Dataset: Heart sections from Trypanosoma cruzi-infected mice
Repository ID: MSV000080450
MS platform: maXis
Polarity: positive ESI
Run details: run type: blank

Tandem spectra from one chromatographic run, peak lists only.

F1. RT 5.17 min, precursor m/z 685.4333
top [above 50% of base peak]: [685.4366]
high [15-50%]: [439.2013; 385.1554; 383.1498; 327.0736; 311.2926; 252.0482; 96.0914]
mid [4-15%]: [682.6233; 681.5627; 667.6552; 665.4667; 657.3794; 544.3432; 497.2722; 496.2711; 493.8468; 440.2048; 347.0450; 323.1546; 312.3020; 285.1091; 282.3137; 273.0128; 264.2648; 184.0708; 162.0203; 151.0973; 147.1205; 139.1537; 117.9553; 117.0771; 109.1002; 107.0887; 93.0649; 82.0756]

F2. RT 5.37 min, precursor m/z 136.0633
top [above 50% of base peak]: [136.0645]
high [15-50%]: [119.0342; 92.0253]
mid [4-15%]: [124.9654; 123.9644; 122.0830; 108.0589; 94.0638; 94.0426; 93.9615; 76.9390]

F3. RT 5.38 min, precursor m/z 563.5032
top [above 50% of base peak]: [563.5014]
high [15-50%]: [310.3119; 282.2802]
mid [4-15%]: [561.3249; 560.5232; 560.3851; 549.3098; 522.5339; 325.1235; 311.3138; 291.2694; 283.2715; 281.2973; 269.2491; 263.2221; 260.2533; 239.1283; 235.1872; 232.2156; 230.0980; 225.1169; 213.1867; 201.1450; 201.0967; 195.1249; 184.0797; 173.0995; 161.9980; 161.1223; 151.0078; 149.0114; 133.0845; 113.0476; 95.0899; 90.0648; 89.0627]

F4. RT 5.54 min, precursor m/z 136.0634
top [above 50% of base peak]: [136.0645]
high [15-50%]: [119.0344]
mid [4-15%]: [130.9644; 121.0393; 109.0122; 94.0433]
low [below 4%]: [93.0577]

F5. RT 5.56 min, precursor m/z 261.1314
top [above 50% of base peak]: [261.1331]
mid [4-15%]: [256.8872; 235.0860; 218.1073; 216.1337; 213.0919; 205.1237; 189.0693; 168.9717; 162.0823; 146.0856; 132.0811; 107.0768; 84.0486; 81.0757]

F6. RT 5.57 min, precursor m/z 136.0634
top [above 50% of base peak]: [136.0617]
high [15-50%]: [119.0370]
mid [4-15%]: [124.9655; 113.9593; 105.0487; 94.0403]

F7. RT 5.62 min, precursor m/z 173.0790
top [above 50% of base peak]: [148.9799]
high [15-50%]: [160.9653; 150.9714; 150.0012; 96.0488]
mid [4-15%]: [157.0780; 151.9987; 151.0480; 121.9718; 102.0956]

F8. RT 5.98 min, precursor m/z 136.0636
top [above 50% of base peak]: [136.0636]
high [15-50%]: [119.0368; 117.9635; 110.0346; 76.9344]
mid [4-15%]: [124.9606; 109.0744; 109.0124; 96.0683; 93.0451; 92.0282; 81.0467]

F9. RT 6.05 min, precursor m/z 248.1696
top [above 50% of base peak]: [124.0877]
mid [4-15%]: [165.1084; 149.0477; 148.0907; 125.0958; 119.9817; 107.0598; 83.0611]
low [below 4%]: [137.9708; 96.0696; 85.0512; 82.9489]

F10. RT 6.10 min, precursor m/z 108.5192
top [above 50% of base peak]: [106.0157; 93.0108; 84.0046]
high [15-50%]: [102.0149; 92.9469; 78.0152; 74.9985]
mid [4-15%]: [96.0137; 95.0118]

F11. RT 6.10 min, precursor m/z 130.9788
top [above 50% of base peak]: [121.9664]
high [15-50%]: [103.9604; 89.9087]
mid [4-15%]: [123.9599; 117.9613; 115.9633; 98.9487; 89.9525; 86.1018; 85.0398; 84.9581; 80.9446]

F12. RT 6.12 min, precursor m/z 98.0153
top [above 50% of base peak]: [93.0098; 84.0041; 74.9997]
high [15-50%]: [96.0108; 89.9517]
mid [4-15%]: [94.0076; 90.9525; 87.0742; 87.0063; 83.9300]
low [below 4%]: [93.1270; 93.0361; 92.9497; 92.8931]

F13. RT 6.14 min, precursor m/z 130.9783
top [above 50% of base peak]: [121.9671]
high [15-50%]: [89.9086; 88.9539]
mid [4-15%]: [128.9922; 126.9710; 125.9277; 122.9660; 121.9299; 118.9659; 115.9622; 108.9577; 107.9183; 106.9552; 98.9402; 89.9623; 88.0030; 84.0809]

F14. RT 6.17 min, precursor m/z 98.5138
top [above 50% of base peak]: [96.0119; 93.0096; 90.9494; 87.0060; 84.0046]
high [15-50%]: [97.0113; 89.9529; 75.0017]
mid [4-15%]: [96.0875; 95.9720; 95.0144; 86.0073; 84.0433; 78.0001; 74.9391]

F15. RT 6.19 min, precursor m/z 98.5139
top [above 50% of base peak]: [96.0114; 93.0103; 90.9482]
high [15-50%]: [87.0063; 84.0060]
mid [4-15%]: [95.0090; 89.9541; 87.0598; 86.0089; 83.9276; 75.0006]
low [below 4%]: [97.0115; 89.9401; 88.9511; 74.9399]

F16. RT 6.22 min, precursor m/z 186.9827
top [above 50% of base peak]: [118.9697]
high [15-50%]: [134.9825; 119.9746; 117.9755; 116.9734; 108.9592]
mid [4-15%]: [181.9790; 180.9764; 164.9830; 163.9278; 159.9691; 154.9630; 150.9583; 145.9519; 141.9874; 140.9485; 139.9124; 137.9880; 136.9809; 136.9597; 132.9671; 131.9783; 129.9675; 125.9685; 122.9397; 121.9723; 120.9649; 118.9473; 107.9513; 105.9625; 102.9566; 97.9504; 96.9599; 95.9529; 90.9485; 78.9496]

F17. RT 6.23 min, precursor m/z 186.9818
top [above 50% of base peak]: [119.9745; 118.9697]
high [15-50%]: [131.9774; 117.9786; 116.9734; 113.9645; 104.9535; 90.9499]
mid [4-15%]: [168.9778; 162.9791; 159.9579; 148.9655; 139.9715; 137.9884; 136.9801; 136.9548; 135.9647; 133.9690; 129.9736; 128.9635; 124.9691; 122.9680; 122.0879; 120.9720; 118.9435; 116.9528; 110.9624; 108.9630; 108.9511; 107.9734; 105.9643; 102.9562; 95.9517; 93.9543; 91.0455; 86.9428]

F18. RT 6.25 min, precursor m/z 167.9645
top [above 50% of base peak]: [84.9615]
high [15-50%]: [108.9588]
mid [4-15%]: [167.9626; 143.9969; 141.9613; 141.9294; 133.9743; 131.9748; 126.1025; 126.0783; 125.9892; 123.9631; 121.9635; 117.9473; 117.9351; 113.9683; 106.9463; 105.9650; 102.9721; 97.9710; 96.0548; 90.9464; 85.0421; 83.0632; 81.9646]

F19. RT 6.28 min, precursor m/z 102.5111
top [above 50% of base peak]: [100.0072; 91.0032]
high [15-50%]: [100.9403; 98.9452; 92.9531; 91.9994; 91.9524; 88.0245; 87.0053]

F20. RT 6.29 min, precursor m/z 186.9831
top [above 50% of base peak]: [131.9752; 118.9699; 108.9604; 90.9490]
high [15-50%]: [154.9648; 146.9635; 136.9518; 120.9664; 119.9731; 118.9445; 117.9755; 105.9354; 104.8906]
mid [4-15%]: [181.9758; 181.9485; 176.0073; 172.0021; 169.0004; 164.9778; 163.9438; 155.9737; 152.9737; 148.9655; 146.0741; 141.9818; 136.9878; 132.0186; 129.9711; 129.9589; 124.9688; 110.9632; 103.0973; 92.9648; 89.9423; 78.9501; 74.9522]

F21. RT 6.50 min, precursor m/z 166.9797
top [above 50% of base peak]: [84.9623]
high [15-50%]: [148.0752; 124.0872; 120.9875; 102.9729; 91.0561; 75.0282]
mid [4-15%]: [162.9775; 149.0673; 144.9489; 142.9727; 138.9910; 130.9674; 125.9578; 120.0765; 108.9559; 103.9468; 97.9407; 96.9434; 94.9480]

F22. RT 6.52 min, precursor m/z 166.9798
top [above 50% of base peak]: [102.9740; 84.9616]
high [15-50%]: [138.9940; 130.9747; 121.9702; 120.9885; 113.9656; 111.9742]
mid [4-15%]: [148.0054; 143.9936; 138.9586; 123.9676; 120.9576; 119.9504; 112.9530; 95.0740; 90.9467; 86.9547; 85.9677; 84.8860; 79.0560; 75.9485]

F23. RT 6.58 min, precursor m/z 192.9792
top [above 50% of base peak]: [135.0475; 123.9660; 107.0487]
high [15-50%]: [151.9795; 150.9694; 150.9400; 121.0393; 112.9579; 108.9609; 106.9769; 106.9637; 90.9484]
mid [4-15%]: [168.9466; 164.9861; 164.9540; 152.9822; 148.9891; 137.9581; 136.9538; 134.8447; 133.0667; 132.9566; 128.9853; 125.9681; 120.9624; 118.9092; 115.9568; 109.9250; 108.9154; 105.0714; 104.9609; 86.9523; 84.9616; 74.9523]

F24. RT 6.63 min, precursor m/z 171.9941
top [above 50% of base peak]: [148.9779; 125.9626]
high [15-50%]: [149.9704; 131.9745; 130.9668; 90.9531; 90.9059; 79.0005]
mid [4-15%]: [153.0105; 150.9689; 150.0172; 149.9451; 148.0233; 146.9956; 144.9391; 142.9874; 132.9610; 127.9676; 127.0081; 126.9152; 125.8398; 118.9401; 117.0152; 113.9650; 108.9129; 107.9540; 106.9647; 100.9434; 99.0017; 97.0059; 93.9573; 88.9087; 86.9555]

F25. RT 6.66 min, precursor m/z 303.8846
top [above 50% of base peak]: [226.8958; 215.9027; 214.8957; 198.8986]
high [15-50%]: [288.8342; 272.8662; 253.8854; 231.8988; 213.9104; 213.8866; 197.8922; 196.9068; 180.8869; 175.8736; 175.0666; 164.9869; 162.8761; 136.0639; 126.9695; 105.0768; 90.9487; 89.9453]
mid [4-15%]: [265.0953; 251.8853; 243.9026; 241.8804; 241.8599; 238.8753; 233.0528; 225.9281; 209.8928; 199.8900; 199.0804; 177.8710; 174.8932; 100.9437]

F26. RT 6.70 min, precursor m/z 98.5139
top [above 50% of base peak]: [96.0127; 90.9513; 84.0052]
high [15-50%]: [93.0108; 87.0063]
mid [4-15%]: [97.0101; 91.9502; 86.0065; 85.0068; 84.9941; 76.9488]

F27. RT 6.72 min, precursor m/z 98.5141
top [above 50% of base peak]: [96.0118; 90.9492]
high [15-50%]: [87.0058]
mid [4-15%]: [96.0542; 95.0131; 93.0065; 89.9502; 86.0056; 84.9488; 76.9344]
low [below 4%]: [97.0114]

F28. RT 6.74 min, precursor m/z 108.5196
top [above 50% of base peak]: [96.0112]
high [15-50%]: [95.5138; 86.0108]
mid [4-15%]: [86.5090; 80.9346]

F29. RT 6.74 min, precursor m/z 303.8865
top [above 50% of base peak]: [226.8945; 215.9027; 198.9000]
high [15-50%]: [253.8829; 223.8789; 214.8979; 213.8870; 212.1507; 204.9379; 196.9069; 181.8938; 180.8870; 177.8687; 108.9589; 90.9510]
mid [4-15%]: [281.8780; 230.8975; 229.9441; 227.8890; 226.9748; 224.9112; 215.1299; 212.8977; 210.0245; 202.8749; 193.8700; 192.9300; 191.8843; 190.8768; 178.8924; 161.8949; 146.9777; 143.0885; 123.0121; 116.9134; 110.9653]

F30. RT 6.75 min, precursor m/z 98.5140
top [above 50% of base peak]: [96.0116]
high [15-50%]: [90.9493; 87.0064]
mid [4-15%]: [84.0050; 74.9986]
low [below 4%]: [89.9663]

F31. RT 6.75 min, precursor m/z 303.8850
top [above 50% of base peak]: [253.8807; 226.8957; 198.8993; 180.8887]
high [15-50%]: [254.8849; 235.8710; 231.8991; 215.9041; 214.8961; 213.8875; 208.8884; 197.8951; 196.9043; 178.8945; 178.8768; 164.8958; 136.0663; 90.9502]
mid [4-15%]: [290.9197; 290.7971; 276.8941; 258.8771; 255.9133; 249.9200; 221.9152; 221.8762; 216.9261; 195.9410; 191.0425; 189.9111; 171.9768; 149.0208; 145.9708; 140.8191; 101.9443; 95.9553]

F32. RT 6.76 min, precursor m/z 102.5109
top [above 50% of base peak]: [85.5220]
high [15-50%]: [101.0066; 97.0074; 85.5605; 76.5175]
mid [4-15%]: [88.0255; 86.6624]

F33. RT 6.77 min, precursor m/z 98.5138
top [above 50% of base peak]: [96.0107]
high [15-50%]: [90.9485; 87.0057]
mid [4-15%]: [97.0055; 95.0102; 93.0107; 91.9573; 87.0226; 86.0051; 84.0021; 83.9966; 74.9970; 74.9377]
low [below 4%]: [89.9544]

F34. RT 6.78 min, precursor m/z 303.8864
top [above 50% of base peak]: [226.8943; 198.8991; 180.8874]
high [15-50%]: [253.8816; 231.8963; 215.9011; 214.8935; 213.8871; 197.8910; 188.8932; 125.9643; 108.9596; 90.9480]
mid [4-15%]: [279.8365; 271.9295; 260.8727; 250.8395; 249.9042; 243.8726; 233.9167; 216.9110; 216.8157; 208.8856; 200.9345; 200.7997; 196.9039; 194.8847; 181.8967; 173.8744; 168.9430; 153.9669; 144.0442; 127.9942; 122.9729; 120.9829; 112.9816]

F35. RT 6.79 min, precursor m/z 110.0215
top [above 50% of base peak]: [96.0112]
high [15-50%]: [105.0167; 87.0060]
mid [4-15%]: [106.0164; 95.0138; 93.0099; 84.0037; 74.9989]
low [below 4%]: [102.0098; 99.9502; 94.0156; 90.9511; 88.9555; 86.0613]

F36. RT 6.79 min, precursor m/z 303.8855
top [above 50% of base peak]: [226.8947; 215.9045; 198.9003; 180.8877; 90.9486]
high [15-50%]: [299.8693; 285.8785; 280.8738; 258.9181; 254.8885; 253.8877; 250.9009; 236.8765; 232.8977; 231.8979; 216.8967; 214.8933; 212.9476; 212.8802; 207.9735; 203.8815; 197.8898; 196.9031; 195.8779; 191.8830; 189.8761; 181.8946; 178.8925; 136.9524; 131.9721; 118.9704]
mid [4-15%]: [220.9084; 184.9527; 157.9927; 123.9747; 95.0602]

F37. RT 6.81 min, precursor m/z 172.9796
top [above 50% of base peak]: [148.9765; 125.9623]
high [15-50%]: [107.9529; 90.9498]
mid [4-15%]: [157.0546; 155.9825; 151.9847; 150.9802; 150.0130; 149.9366; 146.9848; 133.9285; 133.0050; 132.9588; 131.9776; 130.9635; 128.9501; 127.0017; 126.9720; 126.9252; 122.0204; 116.9732; 114.9518; 110.9383; 108.9484; 108.9125; 106.9652; 99.0040; 96.0443; 92.8999; 89.9046; 86.0652; 85.9474; 78.9985]
low [below 4%]: [133.9723]

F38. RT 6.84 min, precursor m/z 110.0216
top [above 50% of base peak]: [96.0117; 87.0065]
high [15-50%]: [105.0162]
mid [4-15%]: [106.0156; 99.9482; 97.0129; 96.0758; 95.0144; 93.0101; 90.9491; 88.0052; 86.0080]
low [below 4%]: [107.0190; 96.8714; 88.9552; 88.0263]

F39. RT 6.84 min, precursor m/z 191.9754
top [above 50% of base peak]: [123.9651; 105.9646]
high [15-50%]: [160.9541; 154.9648; 151.9794; 150.9699; 131.9757; 124.9732; 122.9733; 118.9501; 107.9622; 90.9478; 81.0468]
mid [4-15%]: [180.8980; 168.9602; 164.9877; 162.9949; 162.9570; 159.9733; 153.9876; 146.9697; 144.9521; 136.9529; 135.0916; 134.9710; 132.9611; 130.9600; 127.9370; 126.9720; 120.9547; 116.9671; 106.9782; 106.9357; 104.9651; 100.9422; 99.9652]

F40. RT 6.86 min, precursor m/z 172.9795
top [above 50% of base peak]: [148.9775; 125.9620]
high [15-50%]: [150.0176; 131.9756; 122.0191; 118.9495; 108.9584; 99.0023; 90.9485]
mid [4-15%]: [150.0714; 149.9192; 141.9565; 137.0220; 131.9265; 130.9716; 127.0024; 126.9666; 126.9319; 124.9799; 123.0254; 118.9653; 117.0133; 114.9572; 107.9539; 106.9635; 104.0079; 102.9511; 89.9052; 80.9937]

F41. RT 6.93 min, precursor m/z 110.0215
top [above 50% of base peak]: [96.0109]
high [15-50%]: [105.0159; 90.9487; 87.0062]
mid [4-15%]: [107.0157; 99.9481; 96.0554; 95.0156; 93.0090; 86.0106; 75.0008]
low [below 4%]: [106.9537; 97.0135; 88.9512; 84.0034]

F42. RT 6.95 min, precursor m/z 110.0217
top [above 50% of base peak]: [96.0110]
high [15-50%]: [87.0056]
mid [4-15%]: [105.0154; 93.0098; 86.0085]
low [below 4%]: [99.9479]
